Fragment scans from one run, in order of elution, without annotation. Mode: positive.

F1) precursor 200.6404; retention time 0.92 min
194.993 14
193.981 11
188.975 11
184.971 15
176.981 100
175.980 17
174.984 20
170.975 10
169.971 11
168.967 12
166.954 11
160.984 11
159.965 12
159.005 14
158.969 32
156.974 28
154.956 12
152.958 11
141.011 14
140.959 58
139.966 12
139.949 10
138.962 35
134.940 15
133.034 14
132.959 12
131.984 12
122.948 15
121.955 13
120.958 22
116.980 14
106.991 11
99.039 12
96.932 20
88.027 14
85.963 11

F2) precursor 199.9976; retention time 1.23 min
196.002 10
194.989 17
194.914 10
187.076 10
184.972 31
183.986 11
182.952 10
180.140 11
176.980 71
175.973 12
174.982 100
174.843 10
167.064 10
159.975 11
158.971 49
156.970 47
153.061 11
152.955 13
140.960 27
139.967 10
139.032 11
138.961 48
134.944 17
132.992 13
123.930 14
122.949 26
121.000 11
120.952 14
116.977 12
110.048 12
106.993 21
104.957 10
98.896 10
88.981 11
87.947 11
62.084 11

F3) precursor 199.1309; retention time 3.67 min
196.990 9
194.990 22
192.984 13
183.959 10
183.001 10
182.098 9
182.077 10
179.000 11
177.980 13
176.979 48
174.974 100
170.964 10
168.963 13
166.957 9
165.071 11
163.951 11
160.967 9
158.972 12
157.972 10
156.963 33
148.948 11
147.012 9
140.962 17
138.952 22
133.066 11
128.941 10
122.946 29
121.953 11
120.059 9
115.956 11
110.050 10
106.991 10
106.068 10
99.094 9
84.960 17
70.906 12

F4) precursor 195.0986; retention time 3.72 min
193.158 16
191.042 14
188.927 11
178.949 14
178.051 12
176.960 10
176.934 15
174.973 100
173.945 12
172.997 12
170.964 23
169.943 16
166.930 10
164.107 14
163.982 10
160.906 11
156.963 69
154.988 13
152.951 12
152.923 16
141.959 17
139.002 11
138.963 15
136.043 16
135.953 17
135.045 11
134.941 32
130.048 13
124.988 17
120.936 16
116.933 26
112.991 16
108.057 16
107.051 15
102.967 16
80.962 16

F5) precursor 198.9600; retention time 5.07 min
192.989 8
191.059 7
189.956 9
189.017 6
182.085 5
179.921 5
179.005 8
178.979 6
176.981 11
175.972 17
174.972 39
173.079 11
170.964 16
160.964 6
158.969 22
156.962 100
154.941 5
152.955 8
140.945 7
139.955 8
139.168 4
138.954 16
134.939 7
131.966 6
128.991 5
128.951 6
122.947 6
116.945 6
116.928 8
115.059 9
112.955 8
107.049 10
106.062 10
104.941 5
97.968 7
96.939 7

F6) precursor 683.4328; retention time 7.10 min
683.435 100
664.988 4
631.234 4
597.300 4
568.769 5
553.111 4
548.260 4
519.041 5
517.792 4
510.274 4
506.505 5
495.780 4
489.791 5
477.785 7
472.827 5
464.323 6
456.784 7
454.905 5
451.798 7
427.331 6
404.819 5
403.824 5
399.859 4
398.854 6
395.229 5
384.214 5
351.832 5
347.186 5
329.039 4
317.123 6
310.215 6
303.861 5
303.141 5
278.889 4
273.773 5
215.094 6

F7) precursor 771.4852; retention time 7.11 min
771.488 100
731.036 5
703.359 6
685.412 4
673.711 5
665.383 5
650.940 5
647.389 6
628.341 4
601.247 4
599.061 4
577.279 6
575.351 4
572.546 5
548.809 5
544.788 4
538.773 5
530.852 4
504.270 6
481.808 4
469.069 4
456.305 5
428.289 5
386.180 4
382.027 5
359.212 7
357.233 4
354.077 6
343.124 5
333.068 4
301.144 5
262.108 4
255.981 5
215.144 5
163.039 6
162.094 5

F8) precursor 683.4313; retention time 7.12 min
683.435 100
619.116 3
586.862 3
551.261 3
551.051 3
516.784 3
510.297 3
490.843 3
489.448 3
480.879 3
476.911 3
468.884 4
431.318 3
415.302 3
403.105 3
383.910 3
374.907 4
372.862 3
369.870 3
346.894 3
346.250 3
345.231 3
343.135 3
339.243 3
301.139 3
259.133 3
254.130 3
247.065 3
245.094 3
240.928 3
233.019 3
231.054 3
224.924 4
158.993 3
154.101 4
82.942 5

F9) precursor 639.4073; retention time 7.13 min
639.407 100
637.257 4
563.964 4
559.751 4
555.798 4
553.301 9
546.768 5
544.245 4
517.828 4
516.671 4
509.412 4
508.798 4
478.850 4
472.472 4
463.292 6
462.791 4
455.448 4
420.817 6
414.872 4
410.875 7
409.875 4
402.858 5
397.870 5
391.203 5
375.240 8
373.188 4
370.199 4
357.235 8
339.219 5
318.906 4
281.091 4
271.155 4
262.102 6
257.941 5
243.125 5
190.010 4

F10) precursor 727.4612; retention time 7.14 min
727.462 100
669.754 10
661.701 10
642.175 10
639.216 10
627.175 10
617.376 11
606.822 11
567.245 10
564.441 11
559.831 16
557.773 13
546.395 12
540.731 11
537.302 10
534.550 13
508.874 16
508.363 12
495.833 11
479.576 10
479.141 13
473.324 12
462.804 12
460.856 11
457.831 13
445.839 10
382.357 10
356.828 14
339.213 11
302.318 12
279.081 10
274.102 13
264.001 12
192.223 12
191.106 15
175.038 12

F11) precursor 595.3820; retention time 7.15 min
595.384 100
589.707 3
577.614 4
502.852 4
495.121 4
494.206 4
480.775 4
470.836 4
469.323 5
446.271 5
432.529 5
416.867 3
404.799 4
395.997 3
395.811 5
393.204 4
380.102 4
359.239 4
357.224 4
337.900 5
337.104 3
331.228 4
324.250 4
319.222 6
315.232 4
301.146 3
287.153 5
276.884 4
239.054 4
232.093 4
187.044 3
171.066 3
155.070 4
140.964 5
127.046 3
125.044 4

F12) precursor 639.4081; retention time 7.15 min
639.407 100
592.762 4
591.205 4
565.680 5
536.045 5
491.549 4
488.807 4
453.278 4
450.329 5
449.191 4
440.837 4
438.839 4
437.346 5
432.860 5
431.314 4
422.880 5
421.862 5
411.341 5
405.984 4
391.197 4
375.235 4
359.216 4
358.229 5
357.224 10
348.251 5
340.255 5
339.229 7
337.093 4
308.062 5
302.149 4
301.150 8
288.920 5
256.965 4
216.095 4
183.079 4
90.974 5

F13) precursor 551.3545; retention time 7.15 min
551.358 100
518.793 4
508.099 5
494.201 4
468.777 5
465.246 10
463.763 5
426.218 4
418.127 3
416.993 4
399.855 4
393.343 4
392.460 4
373.780 5
372.813 4
370.869 4
360.850 4
338.855 5
332.191 4
330.892 4
301.141 17
289.154 4
287.147 3
281.174 4
275.117 4
243.113 4
234.947 4
232.100 4
215.269 4
205.130 4
205.082 4
199.097 3
155.070 3
127.086 4
124.121 3
111.045 4

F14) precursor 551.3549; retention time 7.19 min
551.355 100
549.326 8
511.191 8
491.302 7
475.168 10
474.804 9
469.198 9
439.115 7
428.367 8
426.834 7
420.883 8
415.160 7
412.148 8
400.989 11
397.818 8
393.978 8
385.341 11
357.225 9
345.238 13
339.218 20
338.882 8
331.800 9
330.884 10
293.211 7
288.920 7
271.934 9
261.047 8
256.965 9
224.904 8
199.091 10
185.078 9
163.032 8
158.968 16
141.985 9
127.032 8
99.053 8

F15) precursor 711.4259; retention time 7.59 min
711.428 100
708.499 10
695.714 8
691.228 9
670.222 10
651.199 8
621.057 8
612.713 8
583.794 9
580.704 9
562.803 11
525.812 9
516.798 8
509.826 12
508.323 8
505.771 9
500.861 12
496.967 8
481.952 9
467.344 11
449.806 9
445.407 8
425.127 9
404.780 13
392.858 9
385.181 8
384.319 9
382.081 8
351.221 11
343.220 9
298.916 9
291.002 9
281.191 9
281.051 10
278.905 11
237.079 9

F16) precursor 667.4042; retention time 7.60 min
667.406 100
664.457 7
653.005 8
621.403 10
602.759 7
590.237 7
557.759 7
550.239 7
548.427 8
532.341 7
518.480 8
516.763 7
511.267 7
495.784 7
478.802 7
473.799 8
469.797 8
469.310 8
450.814 7
415.261 9
398.838 7
396.863 8
339.136 10
337.221 10
337.118 9
324.854 7
322.244 8
319.208 7
309.903 10
301.140 7
299.903 8
293.973 7
273.096 10
261.111 8
256.891 6
183.063 7

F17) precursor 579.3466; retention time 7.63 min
579.349 100
533.162 9
526.637 8
514.820 9
514.400 9
472.861 10
471.811 10
470.780 8
448.790 11
440.791 9
413.845 10
373.238 9
364.852 8
360.359 11
360.200 8
354.881 12
354.335 9
348.818 8
340.892 10
315.186 11
315.159 8
315.126 9
312.882 11
312.850 9
305.243 9
301.141 19
299.917 12
285.101 8
267.153 9
264.971 9
261.111 12
241.927 13
214.086 8
204.911 10
159.068 11
129.102 8

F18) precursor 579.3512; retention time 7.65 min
579.348 100
561.333 4
550.772 5
493.239 5
482.799 5
464.983 5
459.845 5
454.850 6
415.841 6
397.002 5
396.186 5
359.880 4
347.880 7
335.140 9
333.239 4
323.856 5
319.201 4
306.971 5
305.211 5
303.224 4
303.145 4
302.144 9
301.192 4
301.139 11
300.876 5
278.932 6
271.158 4
246.881 4
246.104 5
240.918 6
227.091 8
220.067 6
158.910 4
142.946 6
135.004 7
86.065 4

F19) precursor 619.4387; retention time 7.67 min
619.440 89
585.615 20
560.043 17
558.025 99
540.012 100
513.869 22
505.195 17
487.160 17
477.984 54
475.995 36
472.014 18
456.051 21
416.299 19
415.973 17
413.989 33
393.973 35
373.963 22
372.935 17
361.386 21
333.954 29
321.246 21
315.242 19
311.943 17
304.153 17
302.889 19
301.211 17
296.214 20
290.928 19
288.218 17
276.890 24
267.943 17
266.929 19
247.941 17
240.926 18
208.969 30
152.980 19

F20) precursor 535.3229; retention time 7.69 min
535.324 100
533.398 12
533.351 9
532.386 14
519.268 7
494.373 7
455.155 8
416.023 8
407.275 9
405.255 7
392.314 7
352.855 9
328.870 9
327.230 9
304.857 8
304.184 8
303.181 15
301.137 10
295.212 10
294.294 8
294.182 8
285.173 16
284.125 8
271.138 7
267.167 19
262.917 8
259.120 10
244.078 8
229.217 9
226.953 8
222.907 7
200.051 7
179.104 9
173.050 7
168.963 8
63.972 11

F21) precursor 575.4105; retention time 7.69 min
575.413 100
515.321 10
506.836 11
502.410 11
446.107 11
390.878 10
369.251 9
366.905 15
359.182 11
344.820 10
343.223 11
340.210 10
339.228 13
335.121 9
333.892 11
324.884 10
306.859 14
306.264 11
305.242 11
304.940 12
303.182 48
291.168 9
285.171 33
277.135 10
273.941 13
267.159 10
258.158 12
249.923 13
247.209 12
246.082 11
245.063 10
239.063 9
205.011 11
188.075 10
164.895 10
105.067 9

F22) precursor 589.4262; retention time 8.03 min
589.431 100
587.320 7
551.233 6
548.781 8
539.244 6
514.730 7
498.772 7
485.086 6
480.883 7
430.831 6
413.343 6
398.814 6
351.258 6
349.123 6
342.833 6
341.234 7
322.873 6
322.123 6
321.242 14
319.201 6
318.218 7
317.165 8
316.196 8
301.142 16
300.887 6
292.248 9
286.082 5
285.165 8
285.017 7
262.127 6
252.968 8
249.967 6
240.917 6
236.011 7
218.002 8
56.027 8

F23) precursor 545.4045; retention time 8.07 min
545.402 100
543.383 8
517.833 6
454.829 7
444.853 8
429.218 8
420.813 6
411.309 7
407.127 6
404.092 6
402.790 7
386.852 6
373.258 8
358.384 9
354.088 8
345.232 8
344.222 7
340.995 8
334.943 7
312.042 8
310.093 7
306.846 7
301.890 6
298.878 6
242.930 8
240.988 7
238.881 6
237.900 6
222.907 6
213.000 6
169.173 6
148.020 10
146.873 9
144.933 13
93.070 9
90.978 10

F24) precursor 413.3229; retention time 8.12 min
413.324 100
411.351 9
410.478 11
398.254 11
395.063 10
393.283 10
382.326 10
369.312 12
360.245 10
345.237 10
343.224 10
328.217 10
325.124 10
301.885 10
301.106 11
300.884 12
299.205 12
283.144 8
280.291 8
278.910 12
266.101 9
262.797 9
252.924 8
240.939 15
240.917 8
233.933 10
232.127 11
219.089 9
213.052 9
204.061 12
164.918 12
161.131 13
157.004 11
153.063 12
123.117 8
119.083 11

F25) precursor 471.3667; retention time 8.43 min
471.367 100
469.267 6
468.221 5
451.308 5
427.279 4
415.302 6
405.195 6
395.202 5
391.255 5
373.369 7
371.278 6
358.196 5
343.230 7
333.224 5
328.340 6
327.195 12
323.194 5
319.101 5
315.150 5
302.221 5
301.144 7
300.206 5
295.140 6
279.975 5
265.997 5
263.236 5
259.120 7
251.056 7
233.167 4
219.936 5
219.861 5
219.216 5
217.084 6
201.132 4
168.886 5
140.068 6

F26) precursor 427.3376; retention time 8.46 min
427.338 100
425.288 11
408.174 4
385.227 5
379.184 5
371.167 6
357.229 4
356.208 4
344.034 6
339.367 6
327.109 6
325.210 6
324.353 6
324.326 5
315.207 4
313.061 5
301.879 4
299.122 4
297.104 5
289.072 5
285.138 7
284.256 6
284.165 4
265.074 5
252.946 6
247.237 4
236.867 5
226.952 4
187.000 4
179.056 6
169.980 8
165.061 6
158.962 8
154.943 5
118.977 8
107.088 7

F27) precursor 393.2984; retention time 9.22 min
393.298 23
391.281 10
391.127 6
349.241 12
347.258 6
339.214 6
323.138 7
281.181 7
279.062 7
266.933 6
255.054 6
234.080 6
227.020 6
217.090 8
206.122 6
203.142 6
197.052 8
195.073 6
194.091 7
191.111 6
187.079 8
184.888 8
179.032 8
173.108 8
156.052 5
151.061 6
151.037 7
150.027 19
149.025 100
148.902 7
140.115 6
133.052 6
121.031 6
93.032 6
67.043 8
54.961 8

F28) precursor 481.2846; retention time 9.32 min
481.285 100
479.293 6
479.185 8
478.302 7
439.356 6
436.315 6
429.095 6
423.170 7
413.202 7
388.653 9
345.240 8
343.219 9
340.195 5
337.129 6
314.093 8
312.906 6
302.823 7
294.038 6
288.157 5
284.822 6
279.101 7
276.976 8
268.060 6
262.849 5
256.264 7
252.071 7
251.995 9
242.849 5
228.240 7
226.184 6
198.993 6
188.990 9
184.888 8
158.968 9
141.018 8
107.970 10

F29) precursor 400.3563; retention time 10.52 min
400.358 100
398.429 8
398.238 7
383.057 6
380.331 7
379.254 6
368.846 9
357.203 11
355.252 11
355.214 10
330.241 7
329.216 7
314.946 8
296.799 7
287.088 8
285.185 6
284.263 7
255.069 6
251.109 6
241.158 7
234.125 8
234.079 7
233.071 16
231.114 9
229.238 8
227.025 6
217.078 13
207.039 8
203.105 7
195.094 8
184.894 8
172.138 6
163.001 8
158.963 8
135.002 12
85.064 10

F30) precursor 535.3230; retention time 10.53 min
535.326 100
533.419 9
533.318 8
532.409 8
495.594 9
490.368 13
471.811 9
464.148 8
455.791 10
434.345 9
431.293 7
424.115 11
398.044 8
369.809 8
354.073 8
353.250 9
344.215 11
343.220 8
341.131 9
318.125 10
315.200 11
297.073 8
287.105 8
285.816 8
284.179 10
240.057 7
233.073 8
227.064 9
226.944 8
198.998 9
194.013 8
182.963 9
180.965 9
162.998 16
158.964 22
137.056 9

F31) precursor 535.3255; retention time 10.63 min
535.320 100
531.411 10
423.313 9
411.289 9
397.783 9
396.250 8
371.160 8
363.942 10
355.267 8
352.821 8
351.236 8
343.224 26
341.124 8
333.065 9
329.205 8
301.230 11
288.086 8
273.165 8
263.004 9
259.790 10
254.057 8
229.928 9
229.073 8
218.998 9
203.874 9
203.074 9
191.903 8
188.024 9
169.155 11
169.087 11
162.998 11
160.987 8
158.963 10
157.134 12
155.032 11
151.039 9

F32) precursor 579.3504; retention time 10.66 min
579.350 100
577.577 10
577.328 14
566.986 9
527.150 9
519.274 11
442.325 10
437.185 9
425.046 12
415.198 9
410.734 11
407.144 12
373.234 32
343.220 15
341.022 9
335.050 14
328.233 11
327.229 17
315.144 11
310.833 9
289.022 9
266.138 12
262.862 23
260.015 9
255.051 10
252.963 13
250.191 13
231.109 11
226.053 18
219.070 10
206.891 9
201.009 8
177.010 12
162.997 11
154.025 10
148.982 12

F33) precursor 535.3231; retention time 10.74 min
535.323 100
533.343 10
494.095 9
493.225 9
459.214 9
451.207 9
444.807 10
432.189 11
408.777 10
403.025 10
399.279 12
398.894 12
351.235 9
337.173 11
329.245 10
325.210 12
313.212 14
302.837 11
301.211 18
263.087 14
255.058 10
240.923 9
233.083 9
232.979 11
231.097 12
228.967 10
226.950 23
221.042 10
212.102 12
206.985 9
193.008 10
184.889 12
161.020 14
153.990 11
136.113 14
90.977 18

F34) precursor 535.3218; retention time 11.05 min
535.319 100
532.348 12
510.268 9
496.934 10
491.220 13
489.800 11
489.306 10
399.135 9
355.015 9
353.242 10
346.071 10
339.186 9
331.180 10
331.064 9
317.139 11
302.856 9
301.215 18
300.188 10
298.097 10
293.019 9
267.048 9
264.999 11
255.125 11
234.078 9
233.091 9
230.983 9
217.072 12
202.043 10
201.981 9
199.054 14
184.979 11
184.884 14
181.005 11
162.999 33
158.960 20
132.987 11

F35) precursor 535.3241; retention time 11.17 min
535.325 100
533.314 23
491.240 13
426.833 15
415.824 13
411.159 13
399.084 16
365.106 17
355.158 18
345.233 15
343.219 13
333.003 16
329.179 14
317.123 13
301.213 23
300.913 13
280.877 13
261.076 12
260.983 15
259.085 13
255.066 13
246.918 15
230.985 25
229.121 14
226.950 19
214.808 14
179.002 15
174.925 13
165.130 15
164.900 14
163.000 42
148.986 17
143.001 13
118.968 14
111.041 14
82.922 13

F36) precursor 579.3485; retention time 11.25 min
579.349 100
511.218 10
473.159 8
459.346 8
458.116 8
445.151 9
444.019 8
397.275 10
375.261 10
373.233 11
371.183 7
345.241 8
343.227 11
329.227 7
328.230 10
327.232 26
324.891 7
315.185 9
307.054 9
306.988 10
305.023 9
290.070 7
281.047 12
273.165 8
253.756 9
246.066 7
233.134 7
206.994 13
200.955 7
199.088 9
179.069 9
165.112 8
159.970 7
155.201 7
151.061 9
90.977 15

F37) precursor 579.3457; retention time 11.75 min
579.348 100
577.215 8
538.305 9
508.688 10
505.193 8
494.186 9
465.097 7
463.037 8
443.142 17
442.335 8
414.288 9
409.081 8
400.168 10
361.165 9
351.216 9
343.218 10
343.141 10
330.377 9
327.227 26
317.196 10
310.130 8
305.251 9
303.064 9
271.000 8
238.899 8
232.099 8
221.000 7
206.990 7
205.044 11
204.916 8
187.073 7
177.018 12
174.906 9
171.002 11
121.063 9
90.978 26

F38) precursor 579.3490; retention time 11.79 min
579.348 100
577.417 12
546.473 9
526.221 10
507.238 11
465.098 10
453.167 10
445.242 10
389.260 10
379.191 9
377.022 13
373.242 15
367.369 9
345.209 12
343.219 11
340.991 12
327.230 26
319.072 11
311.196 12
299.204 14
289.173 10
288.153 9
262.887 9
249.069 9
213.008 10
193.009 18
189.164 13
175.064 15
164.923 14
159.003 13
158.965 19
149.985 9
149.131 11
147.116 11
140.049 13
90.976 12

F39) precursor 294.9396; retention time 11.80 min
293.146 10
268.112 9
254.290 19
247.982 10
231.967 12
229.958 13
227.019 8
222.187 8
217.110 14
216.092 10
206.128 10
188.070 8
188.026 13
181.099 10
173.126 11
173.102 9
161.967 10
159.967 9
158.963 29
155.089 12
148.960 9
148.940 10
136.977 10
135.970 9
133.974 23
127.957 8
121.951 11
120.952 9
119.956 20
118.960 9
117.960 46
115.964 100
106.064 10
91.976 8
90.973 20
76.911 9

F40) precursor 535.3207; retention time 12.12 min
535.323 100
532.332 10
496.080 10
467.318 9
423.272 8
400.181 10
399.314 9
393.070 8
373.223 17
359.159 8
356.257 8
344.229 8
343.223 9
329.042 10
326.128 9
325.213 15
310.958 8
301.207 16
301.152 7
301.102 11
298.902 8
295.834 10
285.810 9
281.061 10
261.024 10
260.084 8
235.999 8
213.014 11
207.012 10
198.995 11
189.052 15
184.075 9
183.065 10
178.110 8
163.002 15
148.979 9

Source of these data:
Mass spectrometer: maXis
Method: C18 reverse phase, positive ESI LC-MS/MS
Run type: blank
Accession: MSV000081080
